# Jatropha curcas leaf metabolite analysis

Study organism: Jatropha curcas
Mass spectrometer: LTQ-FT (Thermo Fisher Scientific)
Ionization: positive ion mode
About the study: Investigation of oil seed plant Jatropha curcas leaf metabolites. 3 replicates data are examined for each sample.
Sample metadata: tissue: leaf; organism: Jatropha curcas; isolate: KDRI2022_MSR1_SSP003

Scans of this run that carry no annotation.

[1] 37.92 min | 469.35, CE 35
```
307.07 | 17
333.02 | 34
336.41 | 18
340.24 | 22
397.13 | 44
400.70 | 78
415.30 | 27
422.98 | 100
432.98 | 19
437.38 | 26
439.46 | 20
443.23 | 18
450.98 | 45
451.77 | 31
```

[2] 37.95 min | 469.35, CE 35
```
185.19 | 14
333.03 | 60
337.19 | 20
350.24 | 20
351.19 | 13
401.05 | 100
422.99 | 69
426.88 | 12
437.31 | 12
451.20 | 58
452.50 | 27
453.19 | 12
453.98 | 16
459.94 | 27
```

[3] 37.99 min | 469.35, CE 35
```
235.16 | 34
307.33 | 51
324.98 | 33
332.96 | 100
383.09 | 29
400.83 | 64
409.18 | 30
411.07 | 47
422.92 | 79
423.85 | 26
427.40 | 37
437.43 | 61
451.34 | 82
452.72 | 55
```

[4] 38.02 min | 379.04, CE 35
```
309.99 | 30
310.97 | 100
```

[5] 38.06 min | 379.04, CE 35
```
310.01 | 30
310.99 | 100
```

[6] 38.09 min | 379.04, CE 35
```
310.05 | 33
311.02 | 100
```

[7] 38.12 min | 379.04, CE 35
```
310.00 | 29
310.98 | 100
```

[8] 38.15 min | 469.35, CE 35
```
185.19 | 32
202.98 | 100
259.09 | 40
307.21 | 64
333.02 | 27
400.94 | 87
409.18 | 27
422.27 | 31
423.13 | 68
425.19 | 48
437.40 | 52
451.24 | 93
452.25 | 47
460.17 | 53
```

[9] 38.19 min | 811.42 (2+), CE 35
```
666.21 | 15
680.13 | 49
681.00 | 11
722.71 | 14
736.69 | 100
737.54 | 18
788.23 | 19
793.28 | 7
794.07 | 6
1065.47 | 7
1066.50 | 5
1164.52 | 13
1165.58 | 14
1221.54 | 6
```

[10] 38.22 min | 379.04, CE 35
```
310.00 | 29
310.98 | 100
```

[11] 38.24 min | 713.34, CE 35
```
385.23 | 47
469.24 | 83
485.25 | 76
499.21 | 31
527.41 | 35
528.28 | 70
541.25 | 48
569.31 | 61
583.34 | 45
611.30 | 93
612.28 | 100
653.36 | 55
667.31 | 37
695.31 | 84
```

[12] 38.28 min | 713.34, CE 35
```
385.20 | 49
469.29 | 75
485.22 | 62
499.28 | 28
527.30 | 25
528.25 | 60
541.23 | 37
569.33 | 55
583.34 | 44
611.35 | 84
612.32 | 100
653.40 | 54
667.35 | 33
695.34 | 81
```

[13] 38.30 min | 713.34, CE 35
```
385.29 | 41
469.24 | 75
485.32 | 62
499.32 | 29
527.30 | 28
528.31 | 65
541.27 | 48
569.39 | 54
583.34 | 46
611.36 | 98
612.30 | 100
653.32 | 50
667.35 | 37
695.36 | 81
```

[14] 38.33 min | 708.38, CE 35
```
210.90 | 15
267.14 | 18
283.14 | 20
285.25 | 26
421.33 | 36
427.24 | 12
439.38 | 100
459.41 | 12
475.37 | 52
493.36 | 56
511.22 | 36
637.30 | 33
655.17 | 91
673.05 | 14
```

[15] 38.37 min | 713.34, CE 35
```
385.22 | 32
469.25 | 100
485.27 | 73
499.21 | 28
527.41 | 27
528.24 | 45
541.29 | 36
569.32 | 44
583.32 | 41
611.33 | 81
612.32 | 71
653.33 | 46
667.32 | 44
695.33 | 89
```

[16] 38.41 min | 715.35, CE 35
```
365.20 | 4
421.22 | 3
483.26 | 5
493.21 | 3
549.20 | 3
553.36 | 100
554.33 | 8
617.32 | 4
645.32 | 22
```

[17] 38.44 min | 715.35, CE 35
```
365.26 | 5
421.19 | 4
483.26 | 6
493.30 | 3
549.34 | 4
553.31 | 100
554.43 | 7
617.35 | 4
645.30 | 21
```

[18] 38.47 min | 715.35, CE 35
```
365.20 | 4
421.26 | 4
483.29 | 5
493.21 | 4
549.23 | 3
553.35 | 100
554.43 | 7
617.25 | 3
645.31 | 21
697.37 | 5
```

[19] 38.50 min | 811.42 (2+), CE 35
```
666.16 | 12
679.85 | 18
680.52 | 39
722.73 | 10
736.73 | 100
737.55 | 22
788.22 | 14
788.99 | 7
793.35 | 7
794.03 | 7
1065.49 | 5
1164.49 | 10
1165.56 | 16
1222.56 | 6
```

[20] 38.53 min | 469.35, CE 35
```
333.00 | 22
367.29 | 22
385.12 | 14
400.94 | 76
411.18 | 13
422.52 | 11
423.14 | 77
426.69 | 20
430.98 | 19
437.21 | 100
441.21 | 11
450.57 | 18
451.20 | 23
459.79 | 19
```

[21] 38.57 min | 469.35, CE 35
```
223.43 | 22
333.02 | 39
357.38 | 22
375.24 | 19
400.93 | 84
411.51 | 31
423.04 | 74
427.56 | 22
430.27 | 17
431.44 | 26
437.16 | 86
449.01 | 21
451.24 | 100
463.38 | 32
```

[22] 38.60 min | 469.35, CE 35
```
222.97 | 15
333.03 | 28
367.33 | 25
393.85 | 11
400.94 | 86
403.40 | 12
423.01 | 50
437.25 | 100
446.54 | 18
449.05 | 15
451.19 | 80
452.23 | 28
460.37 | 20
461.01 | 14
```

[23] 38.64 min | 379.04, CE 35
```
309.98 | 32
310.97 | 100
```

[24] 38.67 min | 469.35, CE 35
```
237.14 | 15
271.04 | 16
333.00 | 21
335.13 | 22
373.23 | 19
389.04 | 15
395.23 | 16
400.90 | 100
415.48 | 23
423.14 | 66
437.23 | 58
451.37 | 82
454.62 | 26
460.14 | 22
```

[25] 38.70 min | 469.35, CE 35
```
193.11 | 21
237.30 | 54
333.08 | 30
378.88 | 17
400.97 | 97
402.02 | 19
423.14 | 53
437.33 | 100
438.36 | 26
446.35 | 22
451.24 | 35
452.47 | 33
459.73 | 26
460.39 | 45
```

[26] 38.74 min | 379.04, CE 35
```
310.00 | 32
310.97 | 100
```

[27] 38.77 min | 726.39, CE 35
```
269.23 | 88
275.23 | 23
349.35 | 100
351.37 | 52
365.34 | 26
455.31 | 26
501.25 | 68
510.12 | 64
511.18 | 60
512.95 | 28
528.30 | 24
641.51 | 39
655.20 | 24
657.24 | 29
```

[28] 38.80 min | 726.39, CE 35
```
269.21 | 99
301.33 | 28
349.37 | 100
351.37 | 35
373.17 | 37
413.12 | 26
456.22 | 39
495.28 | 42
510.22 | 45
511.33 | 76
528.33 | 38
641.48 | 30
690.26 | 25
708.29 | 25
```

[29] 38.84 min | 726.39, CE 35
```
269.27 | 72
302.33 | 18
349.34 | 100
351.26 | 43
365.29 | 19
501.33 | 26
509.18 | 21
510.28 | 35
511.22 | 49
513.26 | 32
527.30 | 26
528.35 | 23
641.41 | 36
672.19 | 29
```

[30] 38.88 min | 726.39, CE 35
```
229.23 | 31
269.26 | 100
309.08 | 21
349.38 | 100
351.43 | 37
467.18 | 39
501.26 | 22
511.14 | 31
513.05 | 29
639.60 | 27
641.46 | 48
657.26 | 28
707.94 | 37
708.83 | 21
```
